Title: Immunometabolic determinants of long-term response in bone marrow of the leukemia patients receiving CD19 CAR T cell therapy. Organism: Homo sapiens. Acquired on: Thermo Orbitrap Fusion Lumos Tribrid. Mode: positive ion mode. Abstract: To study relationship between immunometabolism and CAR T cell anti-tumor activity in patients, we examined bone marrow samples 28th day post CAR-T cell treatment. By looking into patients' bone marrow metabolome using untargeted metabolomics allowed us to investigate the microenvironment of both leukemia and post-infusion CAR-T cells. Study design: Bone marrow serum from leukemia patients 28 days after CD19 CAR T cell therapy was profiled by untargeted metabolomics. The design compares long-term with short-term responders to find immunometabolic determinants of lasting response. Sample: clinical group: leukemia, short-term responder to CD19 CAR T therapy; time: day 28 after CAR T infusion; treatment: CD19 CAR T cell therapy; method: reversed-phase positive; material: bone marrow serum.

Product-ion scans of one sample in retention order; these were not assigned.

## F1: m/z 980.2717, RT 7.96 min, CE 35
120.0803 = 55%
136.0752 = 43%
147.0759 = 34%
178.2860 = 53%
248.1235 = 31%
416.2130 = 100%
940.7562 = 20%
972.9823 = 26%
975.8291 = 31%
977.6091 = 42%
977.7177 = 64%
977.8213 = 23%
977.9412 = 34%
978.0519 = 55%
978.1602 = 24%
978.7101 = 27%
980.2803 = 84%

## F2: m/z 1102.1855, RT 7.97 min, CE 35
120.0802 = 23%
130.0493 = 10%
136.0751 = 16%
147.0760 = 20%
178.2866 = 57%
248.1236 = 22%
398.2018 = 11%
416.2131 = 55%
440.2132 = 13%
1099.5521 = 18%
1099.6763 = 14%
1099.8068 = 25%
1099.9303 = 24%
1100.0599 = 23%
1100.3068 = 11%
1102.1827 = 100%

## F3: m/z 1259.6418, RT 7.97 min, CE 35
120.0803 = 5%
129.1019 = 6%
136.0752 = 5%
139.9263 = 3%
139.9423 = 4%
139.9581 = 4%
139.9741 = 3%
147.0759 = 4%
169.0963 = 2%
178.2821 = 4%
178.2922 = 9%
230.1129 = 2%
248.1236 = 9%
270.1442 = 3%
398.2028 = 4%
416.2133 = 21%
417.2168 = 4%
440.2131 = 6%
1243.6301 = 3%
1247.6344 = 3%
1248.2147 = 4%
1248.3503 = 3%
1253.2075 = 3%
1256.9088 = 3%
1257.2009 = 5%
1257.4949 = 4%
1257.6417 = 3%
1259.6366 = 100%

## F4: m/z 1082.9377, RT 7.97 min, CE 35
120.0803 = 27%
136.0753 = 18%
147.0760 = 21%
178.2877 = 54%
248.1232 = 24%
416.2132 = 60%
417.2160 = 14%
702.3401 = 15%
1078.4318 = 13%
1080.5535 = 29%
1080.6833 = 36%
1080.8088 = 24%
1080.9309 = 24%
1081.0599 = 29%
1082.9346 = 100%

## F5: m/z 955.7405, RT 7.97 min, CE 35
138.0546 = 26%
178.2885 = 84%
651.9994 = 24%
756.0587 = 29%
923.6824 = 41%
943.2888 = 34%
943.8197 = 29%
951.7645 = 36%
952.9985 = 30%
955.7357 = 100%

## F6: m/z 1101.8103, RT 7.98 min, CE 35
120.0803 = 30%
136.0753 = 25%
147.0759 = 25%
178.2901 = 100%
248.1236 = 27%
398.2025 = 15%
416.2132 = 63%
440.2123 = 21%
702.3406 = 14%
934.2584 = 12%
1085.6392 = 19%
1092.1846 = 14%
1099.4218 = 12%
1099.8083 = 22%
1100.0592 = 29%
1101.8088 = 58%

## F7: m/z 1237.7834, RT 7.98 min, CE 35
120.0803 = 9%
129.1018 = 7%
136.0752 = 8%
137.4823 = 3%
137.4982 = 4%
137.5140 = 5%
137.5299 = 4%
137.5457 = 4%
147.0759 = 6%
169.0966 = 4%
178.2897 = 16%
248.1235 = 11%
270.1445 = 4%
398.2031 = 6%
416.2132 = 24%
417.2158 = 6%
422.2025 = 4%
440.2132 = 9%
1203.9905 = 3%
1218.1307 = 3%
1229.2092 = 4%
1231.1984 = 3%
1234.7769 = 3%
1235.0465 = 6%
1235.2075 = 5%
1235.3529 = 5%
1235.6296 = 4%
1237.7826 = 100%

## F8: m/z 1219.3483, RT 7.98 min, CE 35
120.0803 = 5%
129.1017 = 4%
135.4496 = 2%
135.4655 = 3%
135.4814 = 3%
135.4974 = 3%
135.5131 = 2%
136.0753 = 4%
141.1018 = 3%
169.0966 = 4%
178.2835 = 5%
178.2935 = 4%
270.1443 = 3%
288.1551 = 13%
289.1582 = 2%
422.2031 = 3%
440.2127 = 4%
1002.4259 = 2%
1159.9315 = 2%
1203.4570 = 2%
1203.6210 = 3%
1214.6454 = 2%
1214.7994 = 2%
1215.3151 = 2%
1216.6274 = 4%
1216.9102 = 2%
1217.0729 = 2%
1219.3453 = 100%

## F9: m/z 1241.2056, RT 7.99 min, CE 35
120.0803 = 6%
129.1018 = 6%
136.0753 = 5%
137.8939 = 3%
137.9098 = 3%
137.9257 = 3%
137.9414 = 3%
137.9575 = 2%
141.1018 = 3%
149.6079 = 4%
149.6183 = 5%
149.6282 = 3%
169.0965 = 7%
270.1443 = 4%
288.1550 = 17%
440.2131 = 6%
1169.5675 = 3%
1229.6287 = 3%
1229.7814 = 4%
1230.0557 = 3%
1230.3328 = 3%
1233.4390 = 2%
1234.6229 = 2%
1234.9093 = 2%
1238.4781 = 3%
1238.6364 = 4%
1239.2030 = 3%
1241.2000 = 100%

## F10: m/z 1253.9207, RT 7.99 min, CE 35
120.0803 = 6%
129.1018 = 5%
136.0753 = 5%
138.0376 = 3%
138.0537 = 5%
138.0694 = 3%
147.0759 = 3%
169.0966 = 3%
178.2894 = 13%
248.1235 = 7%
270.1441 = 4%
398.2022 = 4%
416.2131 = 17%
417.2163 = 4%
440.2137 = 6%
1068.5007 = 3%
1209.1193 = 3%
1241.9175 = 10%
1242.0631 = 47%
1242.2074 = 67%
1242.3499 = 97%
1242.4949 = 100%
1242.6388 = 86%
1242.7823 = 74%
1242.9257 = 45%
1243.0691 = 21%
1243.2142 = 5%
1253.9031 = 3%

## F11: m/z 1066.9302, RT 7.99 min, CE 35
120.0804 = 45%
129.1019 = 22%
136.0752 = 38%
178.2822 = 37%
178.2922 = 85%
288.1550 = 100%
1056.1398 = 22%
1057.8555 = 22%
1064.4261 = 27%
1064.5529 = 23%
1064.6743 = 45%
1064.8016 = 36%
1064.9247 = 41%
1065.0543 = 29%
1066.9246 = 79%

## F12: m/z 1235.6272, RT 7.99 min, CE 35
120.0803 = 8%
129.1017 = 5%
136.0752 = 5%
178.2854 = 26%
178.2953 = 6%
288.1552 = 12%
440.2131 = 5%
1006.3970 = 4%
1050.9624 = 5%
1206.3652 = 5%
1214.1322 = 7%
1217.7689 = 4%
1217.9080 = 5%
1221.6218 = 5%
1221.7688 = 4%
1223.4866 = 5%
1223.6255 = 7%
1223.7698 = 58%
1223.9133 = 51%
1224.0571 = 88%
1224.2006 = 100%
1224.3447 = 75%
1224.4877 = 66%
1224.6309 = 35%
1224.7737 = 30%
1224.9197 = 6%
1232.6412 = 5%
1233.0784 = 5%

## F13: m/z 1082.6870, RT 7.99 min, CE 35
120.0803 = 45%
129.1017 = 24%
136.0751 = 51%
147.0759 = 28%
149.5989 = 40%
149.6088 = 68%
149.6194 = 68%
149.6292 = 40%
416.2135 = 100%
702.3439 = 24%
1076.9384 = 28%
1080.5494 = 35%
1080.6727 = 27%
1080.8046 = 47%
1080.9343 = 62%
1082.6825 = 73%

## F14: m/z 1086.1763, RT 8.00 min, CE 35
120.0802 = 14%
136.0752 = 14%
178.2864 = 73%
270.1439 = 11%
288.1551 = 57%
1070.9235 = 10%
1071.4130 = 12%
1071.5421 = 12%
1073.7365 = 12%
1083.5488 = 12%
1083.6774 = 12%
1083.7908 = 12%
1083.9366 = 15%
1084.5524 = 14%
1086.1750 = 100%

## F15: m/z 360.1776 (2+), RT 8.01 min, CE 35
69.0696 = 5%
70.0397 = 100%
127.0350 = 61%
128.0384 = 4%
136.0754 = 6%
141.0142 = 6%
148.0752 = 6%
164.0428 = 5%
175.5839 = 5%
178.2866 = 5%
179.0664 = 8%
188.5916 = 8%
203.0924 = 5%
273.6184 = 6%
274.1205 = 4%
308.1353 = 33%
308.6368 = 17%
317.1404 = 15%
317.6421 = 9%
337.1527 = 5%
338.1602 = 15%
342.1663 = 62%
342.6679 = 41%
344.1446 = 5%
351.1715 = 47%
351.6731 = 33%
360.1768 = 20%
406.2228 = 8%

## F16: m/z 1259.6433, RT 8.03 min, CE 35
120.0803 = 7%
129.1017 = 7%
136.0753 = 4%
138.0544 = 3%
139.9264 = 3%
139.9424 = 3%
139.9581 = 4%
139.9742 = 3%
147.0759 = 5%
169.0967 = 3%
178.2843 = 11%
178.2960 = 5%
248.1233 = 9%
270.1442 = 4%
398.2030 = 5%
416.2133 = 22%
417.2165 = 4%
440.2124 = 7%
1235.0476 = 3%
1238.1295 = 3%
1247.0710 = 3%
1249.2032 = 4%
1256.9174 = 3%
1257.0651 = 3%
1257.2108 = 4%
1257.4895 = 4%
1258.0616 = 3%
1259.6370 = 100%

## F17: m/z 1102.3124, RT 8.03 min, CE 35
120.0804 = 20%
136.0753 = 19%
147.0760 = 14%
178.2857 = 24%
248.1234 = 20%
398.2018 = 10%
416.2135 = 47%
702.3401 = 11%
1094.7904 = 13%
1099.8057 = 21%
1099.9303 = 12%
1100.0596 = 16%
1100.3138 = 10%
1102.3094 = 100%

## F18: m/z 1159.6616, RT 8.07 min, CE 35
120.0803 = 26%
130.0493 = 12%
136.0752 = 22%
147.0759 = 35%
178.2865 = 56%
248.1235 = 41%
270.1448 = 11%
398.2025 = 17%
416.2138 = 100%
417.2163 = 22%
544.2705 = 10%
684.3322 = 13%
702.3411 = 33%
703.3445 = 14%
815.4268 = 11%
1153.4174 = 12%
1155.4618 = 10%
1155.6615 = 23%
1156.6619 = 18%
1157.0526 = 12%

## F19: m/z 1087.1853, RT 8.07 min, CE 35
120.0803 = 27%
130.0494 = 11%
136.0752 = 27%
147.0759 = 29%
178.2890 = 67%
248.1235 = 29%
270.1443 = 14%
398.2026 = 15%
416.2134 = 90%
417.2165 = 18%
702.3394 = 30%
703.3445 = 11%
815.4242 = 11%
1070.2222 = 11%
1079.8583 = 13%
1083.0558 = 13%
1083.8634 = 13%
1084.6139 = 11%
1087.1801 = 100%

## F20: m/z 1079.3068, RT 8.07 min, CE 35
120.0803 = 76%
136.0752 = 61%
147.0761 = 29%
169.0966 = 26%
178.2860 = 96%
248.1235 = 39%
270.1444 = 31%
288.1550 = 99%
398.2022 = 24%
416.2131 = 100%
702.3401 = 39%
1074.1675 = 34%
1074.7222 = 30%
1076.1813 = 29%
1076.5455 = 29%
1076.9176 = 24%
1077.1700 = 31%
1077.4301 = 22%

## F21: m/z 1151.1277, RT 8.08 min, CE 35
120.0803 = 41%
136.0752 = 42%
147.0759 = 31%
169.0966 = 19%
178.2869 = 86%
248.1234 = 31%
270.1443 = 28%
288.1550 = 82%
416.2134 = 100%
417.2166 = 19%
574.2835 = 16%
702.3412 = 25%
1143.5891 = 18%
1144.9823 = 16%
1146.0497 = 30%
1147.0613 = 27%
1147.7814 = 20%
1148.9781 = 20%

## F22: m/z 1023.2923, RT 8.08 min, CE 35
120.0802 = 50%
136.0753 = 37%
147.0759 = 46%
149.5947 = 19%
149.6042 = 31%
149.6146 = 45%
149.6248 = 32%
248.1233 = 48%
398.2026 = 19%
416.2131 = 100%
417.2166 = 24%
702.3395 = 34%
1017.9309 = 20%
1018.9930 = 19%
1020.1779 = 19%
1020.6963 = 29%
1021.1837 = 22%

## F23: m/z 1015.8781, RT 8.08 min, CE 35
120.0803 = 61%
136.0753 = 47%
178.2906 = 100%
248.1233 = 30%
270.1447 = 23%
288.1549 = 45%
416.2132 = 59%
702.3427 = 22%
991.4572 = 26%
1012.6589 = 22%
1012.8765 = 22%
1013.0311 = 20%
1013.4565 = 20%
1014.0750 = 28%

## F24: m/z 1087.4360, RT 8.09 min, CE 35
120.0803 = 39%
130.0495 = 17%
136.0752 = 33%
147.0759 = 29%
248.1235 = 33%
398.2015 = 19%
416.2133 = 100%
417.2165 = 23%
702.3394 = 37%
1072.1161 = 19%
1077.6759 = 19%
1080.8037 = 21%
1081.4460 = 18%
1081.6428 = 16%
1083.1748 = 18%
1084.7391 = 29%
1085.1803 = 22%

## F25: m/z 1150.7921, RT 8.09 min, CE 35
120.0804 = 27%
136.0751 = 24%
147.0759 = 23%
178.2820 = 37%
178.2919 = 100%
248.1231 = 19%
270.1439 = 19%
288.1551 = 57%
398.2027 = 18%
416.2131 = 68%
702.3410 = 15%
1144.6558 = 21%
1146.8517 = 28%
1149.1104 = 15%
1150.7926 = 47%

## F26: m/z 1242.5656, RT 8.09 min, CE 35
120.0803 = 17%
130.0493 = 9%
136.0752 = 11%
147.0759 = 21%
178.2855 = 49%
178.2950 = 10%
248.1234 = 31%
398.2013 = 13%
416.2132 = 100%
417.2160 = 20%
702.3409 = 22%
815.4225 = 10%
1237.8378 = 13%
1238.5531 = 20%
1239.2837 = 12%
1239.6278 = 14%
1239.8652 = 10%
1240.9698 = 11%

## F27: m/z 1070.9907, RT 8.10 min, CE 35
120.0803 = 26%
136.0753 = 15%
169.0965 = 14%
178.2901 = 100%
270.1442 = 12%
288.1550 = 49%
574.2823 = 16%
1063.8049 = 12%
1065.5447 = 13%
1066.5930 = 13%
1067.5035 = 12%

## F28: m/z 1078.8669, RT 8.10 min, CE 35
120.0803 = 66%
136.0752 = 56%
147.0761 = 29%
149.5953 = 25%
149.6046 = 47%
149.6150 = 61%
149.6248 = 41%
248.1236 = 43%
270.1441 = 28%
288.1550 = 100%
416.2131 = 97%
702.3405 = 31%
1069.4369 = 25%
1074.5867 = 25%
1074.7489 = 59%
1076.3539 = 30%
1076.6182 = 25%
1076.9237 = 24%
1077.1083 = 26%

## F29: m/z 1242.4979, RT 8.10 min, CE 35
120.0803 = 15%
130.0494 = 11%
136.0752 = 16%
147.0759 = 24%
178.2827 = 23%
178.2927 = 35%
248.1235 = 34%
398.2018 = 15%
416.2132 = 100%
417.2161 = 15%
702.3397 = 26%
815.4232 = 10%
944.4669 = 10%
1229.7537 = 11%
1234.6949 = 15%
1237.0266 = 14%
1237.3744 = 11%
1237.4492 = 11%
1238.2927 = 15%
1239.3739 = 14%
1239.7091 = 11%
1240.1925 = 11%
1240.8356 = 14%

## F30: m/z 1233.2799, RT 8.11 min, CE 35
120.0802 = 30%
136.0751 = 24%
137.0210 = 21%
137.0288 = 18%
137.0368 = 19%
147.0759 = 26%
169.0966 = 20%
178.2825 = 39%
178.2926 = 65%
248.1235 = 25%
270.1443 = 24%
288.1549 = 85%
416.2132 = 100%
417.2162 = 23%
702.3386 = 23%
1224.6355 = 22%
1225.1849 = 19%
1226.8344 = 27%
1227.9344 = 19%
1229.6980 = 33%
1230.2179 = 29%
1230.7346 = 20%
1231.1903 = 40%

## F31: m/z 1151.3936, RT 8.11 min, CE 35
120.0803 = 44%
136.0751 = 38%
147.0761 = 27%
178.2832 = 63%
178.2931 = 71%
248.1236 = 38%
270.1440 = 41%
288.1551 = 87%
416.2131 = 100%
702.3408 = 27%
1129.3037 = 27%
1142.8368 = 27%
1143.1187 = 32%
1145.0323 = 37%
1147.0536 = 45%
1147.5795 = 29%
1148.5898 = 45%
1149.8556 = 62%

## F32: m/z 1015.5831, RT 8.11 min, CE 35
120.0803 = 60%
136.0753 = 52%
147.0760 = 24%
178.2865 = 100%
248.1236 = 23%
270.1441 = 22%
288.1550 = 77%
398.2030 = 21%
416.2133 = 74%
702.3408 = 32%
1007.2766 = 27%
1011.4155 = 24%
1011.8103 = 20%
1012.0493 = 29%
1013.1135 = 23%
1013.4662 = 35%
1013.6970 = 39%

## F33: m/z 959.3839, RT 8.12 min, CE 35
120.0803 = 100%
136.0753 = 72%
147.0760 = 32%
248.1234 = 32%
270.1439 = 28%
288.1549 = 70%
416.2133 = 60%
574.2822 = 28%
702.3411 = 23%
956.0620 = 22%
956.6625 = 27%
956.8880 = 33%

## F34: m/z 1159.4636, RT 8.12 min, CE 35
120.0803 = 20%
130.0494 = 12%
136.0751 = 19%
147.0758 = 29%
248.1232 = 31%
270.1439 = 11%
398.2019 = 18%
416.2131 = 100%
417.2153 = 21%
684.3269 = 12%
702.3397 = 22%
1147.2460 = 11%
1151.1887 = 11%
1153.7190 = 17%
1155.0359 = 23%
1155.2090 = 11%
1155.3853 = 14%
1155.6597 = 15%
1156.5151 = 18%
1156.6577 = 18%
1157.0402 = 13%
1157.5267 = 13%
1159.4646 = 39%

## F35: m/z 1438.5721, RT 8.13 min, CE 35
120.0803 = 13%
147.0760 = 18%
159.8211 = 12%
159.8301 = 17%
159.8393 = 20%
159.8485 = 20%
159.8577 = 16%
159.8669 = 13%
169.0966 = 21%
178.2860 = 35%
248.1234 = 26%
270.1443 = 28%
288.1549 = 84%
289.1580 = 12%
398.2025 = 22%
416.2134 = 100%
417.2155 = 20%
702.3397 = 17%
1428.2950 = 12%
1428.5548 = 13%
1432.3809 = 13%
1432.5691 = 12%
1432.7476 = 11%
1433.2290 = 14%
1434.7228 = 37%
1434.9207 = 18%
1435.8113 = 11%
1436.9878 = 14%

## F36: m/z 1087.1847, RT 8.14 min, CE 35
120.0803 = 29%
136.0752 = 27%
147.0760 = 34%
178.2828 = 38%
178.2929 = 52%
248.1236 = 34%
398.2027 = 16%
416.2135 = 100%
417.2159 = 19%
702.3397 = 35%
1076.6956 = 17%
1076.9984 = 16%
1082.7126 = 20%
1083.8000 = 17%
1084.0496 = 19%
1084.4993 = 17%
1084.7063 = 25%
1084.9646 = 22%
1085.3574 = 17%
1085.5128 = 22%

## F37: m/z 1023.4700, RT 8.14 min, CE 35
120.0803 = 45%
130.0493 = 23%
136.0752 = 37%
147.0760 = 43%
178.2847 = 46%
178.2945 = 19%
248.1235 = 46%
398.2014 = 17%
416.2130 = 100%
417.2159 = 18%
684.3290 = 19%
702.3397 = 43%
703.3429 = 17%
815.4226 = 19%
1013.6282 = 25%
1014.6417 = 13%
1017.7573 = 14%
1018.2633 = 15%
1019.5941 = 14%
1019.9313 = 16%
1023.4716 = 32%

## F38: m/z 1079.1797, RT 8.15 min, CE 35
120.0803 = 58%
136.0751 = 46%
248.1233 = 36%
270.1443 = 28%
288.1550 = 81%
416.2131 = 100%
1071.9097 = 25%
1074.1047 = 24%
1074.3105 = 26%
1074.8495 = 27%
1074.9926 = 23%
1075.3973 = 28%
1076.1056 = 36%
1076.6901 = 33%
1076.9390 = 36%
1077.6194 = 27%
1079.1929 = 92%

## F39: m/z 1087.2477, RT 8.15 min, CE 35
120.0803 = 44%
130.0494 = 13%
136.0751 = 26%
147.0759 = 36%
178.2820 = 23%
178.2918 = 77%
248.1232 = 26%
270.1446 = 15%
398.2020 = 17%
416.2131 = 100%
417.2154 = 17%
645.3210 = 17%
702.3412 = 40%
1048.5300 = 12%
1082.6510 = 20%
1082.7523 = 16%
1084.4846 = 13%
1087.2468 = 38%

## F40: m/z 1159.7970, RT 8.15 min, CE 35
120.0803 = 25%
136.0752 = 22%
147.0760 = 26%
178.2870 = 79%
248.1234 = 39%
398.2033 = 17%
416.2131 = 100%
417.2159 = 21%
544.2715 = 15%
702.3401 = 36%
1137.1320 = 15%
1153.7069 = 14%
1154.3896 = 16%
1154.6552 = 21%
1155.5936 = 28%
1156.2754 = 13%
1156.8674 = 16%
1159.7991 = 35%

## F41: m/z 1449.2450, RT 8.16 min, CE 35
147.0760 = 14%
161.0065 = 6%
161.0157 = 6%
161.0249 = 7%
161.0343 = 7%
161.0435 = 6%
161.0528 = 6%
178.2870 = 33%
248.1235 = 25%
270.1444 = 10%
398.2029 = 12%
416.2136 = 100%
417.2164 = 19%
544.2715 = 7%
702.3412 = 12%
815.4262 = 7%
1438.5884 = 7%
1441.5957 = 10%
1442.9922 = 6%
1443.3597 = 6%
1443.9177 = 9%
1444.8068 = 6%
1445.4142 = 6%
1445.5717 = 5%
1445.7993 = 9%
1446.1482 = 6%
1446.7001 = 6%
1447.5990 = 6%

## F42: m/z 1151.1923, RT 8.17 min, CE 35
120.0803 = 63%
127.8863 = 22%
136.0752 = 51%
147.0760 = 31%
169.0965 = 23%
178.2820 = 35%
178.2921 = 76%
248.1235 = 40%
270.1442 = 38%
288.1550 = 98%
398.2027 = 27%
416.2134 = 100%
417.2175 = 22%
702.3407 = 38%
1145.8031 = 34%
1147.8567 = 38%
1148.0404 = 55%
1148.2650 = 23%
1148.9011 = 21%
1149.1957 = 20%

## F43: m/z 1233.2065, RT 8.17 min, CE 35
120.0804 = 29%
136.0752 = 31%
137.0053 = 19%
137.0212 = 20%
137.0291 = 23%
137.0368 = 18%
147.0760 = 29%
169.0968 = 20%
178.2822 = 27%
178.2925 = 48%
248.1235 = 41%
270.1442 = 28%
288.1550 = 92%
398.2023 = 23%
416.2133 = 100%
702.3409 = 24%
1227.2109 = 20%
1227.6440 = 27%
1227.9198 = 25%
1228.3922 = 18%
1230.1508 = 36%
1230.7556 = 20%
1231.0776 = 19%
1231.4769 = 23%
1231.6318 = 31%
1233.2032 = 83%

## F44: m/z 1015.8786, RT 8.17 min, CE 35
120.0803 = 79%
136.0752 = 65%
147.0759 = 38%
178.2844 = 95%
178.2943 = 50%
248.1234 = 31%
270.1442 = 31%
288.1550 = 84%
416.2132 = 100%
556.2722 = 33%
574.2817 = 32%
702.3389 = 34%
1010.8725 = 26%
1011.4000 = 42%
1012.3932 = 45%
1012.7603 = 31%
1013.1614 = 31%
1013.5333 = 28%

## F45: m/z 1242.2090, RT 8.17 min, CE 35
120.0803 = 12%
130.0493 = 8%
136.0752 = 15%
138.0295 = 11%
138.0374 = 10%
138.0455 = 11%
138.0533 = 10%
138.0611 = 8%
147.0760 = 27%
149.6057 = 8%
149.6162 = 9%
248.1236 = 29%
270.1444 = 11%
398.2027 = 15%
416.2139 = 100%
417.2166 = 20%
544.2722 = 9%
684.3323 = 11%
702.3414 = 30%
703.3433 = 8%
815.4250 = 11%
944.4692 = 10%
1234.3019 = 9%
1238.4856 = 8%
1238.6881 = 9%
1239.2089 = 12%
1239.5618 = 9%
1240.1407 = 11%

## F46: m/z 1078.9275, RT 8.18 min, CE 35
120.0803 = 63%
136.0752 = 57%
147.0760 = 36%
178.2910 = 56%
248.1235 = 40%
270.1445 = 33%
288.1550 = 93%
416.2133 = 100%
702.3411 = 37%
1073.4889 = 27%
1073.6210 = 23%
1075.4314 = 28%
1075.5486 = 23%
1076.1621 = 43%
1076.3186 = 23%
1076.5391 = 37%
1077.1267 = 31%
1078.9215 = 89%

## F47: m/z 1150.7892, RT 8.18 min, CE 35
120.0803 = 49%
136.0753 = 30%
147.0761 = 24%
169.0966 = 22%
178.2859 = 100%
248.1235 = 32%
270.1440 = 25%
288.1551 = 80%
416.2132 = 99%
556.2705 = 25%
702.3405 = 43%
1142.9843 = 24%
1143.7876 = 25%
1146.2539 = 24%
1147.4410 = 24%
1147.9196 = 24%
1148.4413 = 24%
1148.7253 = 29%

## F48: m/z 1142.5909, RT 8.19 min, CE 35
120.0804 = 28%
136.0753 = 15%
149.5971 = 16%
149.6069 = 29%
149.6173 = 32%
149.6275 = 21%
169.0966 = 18%
288.1549 = 100%
574.2823 = 16%
1124.0942 = 18%
1136.7734 = 15%
1137.1984 = 16%
1137.7538 = 19%
1138.7898 = 16%
1139.5702 = 17%
1139.9174 = 15%
1140.1854 = 18%
1140.3311 = 20%
1140.8962 = 15%

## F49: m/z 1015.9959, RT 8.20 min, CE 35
120.0803 = 99%
136.0752 = 91%
147.0760 = 45%
169.0967 = 25%
178.2912 = 24%
248.1234 = 48%
270.1444 = 32%
288.1549 = 89%
398.2020 = 24%
416.2131 = 100%
417.2163 = 28%
556.2712 = 31%
574.2821 = 29%
702.3403 = 29%
1002.5562 = 29%
1011.3261 = 55%
1011.4987 = 49%
1012.6387 = 23%

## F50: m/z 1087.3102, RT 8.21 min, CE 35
120.0803 = 36%
130.0494 = 14%
136.0752 = 24%
147.0759 = 39%
178.2890 = 64%
248.1234 = 39%
398.2027 = 18%
416.2133 = 100%
417.2154 = 17%
556.2714 = 14%
684.3299 = 17%
702.3401 = 43%
1076.7375 = 14%
1082.5878 = 13%
1084.1130 = 34%
1084.3611 = 28%
1084.6237 = 22%
1085.1456 = 17%
1087.3142 = 17%

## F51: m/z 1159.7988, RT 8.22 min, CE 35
120.0803 = 20%
136.0753 = 15%
147.0758 = 24%
178.2900 = 78%
248.1234 = 38%
270.1442 = 13%
398.2025 = 23%
416.2136 = 100%
417.2163 = 21%
702.3403 = 32%
1152.3917 = 23%
1155.6528 = 19%
1155.7908 = 22%
1155.9236 = 19%
1156.6001 = 19%
1156.8522 = 14%
1156.9991 = 14%
1157.6818 = 14%
1159.7922 = 55%
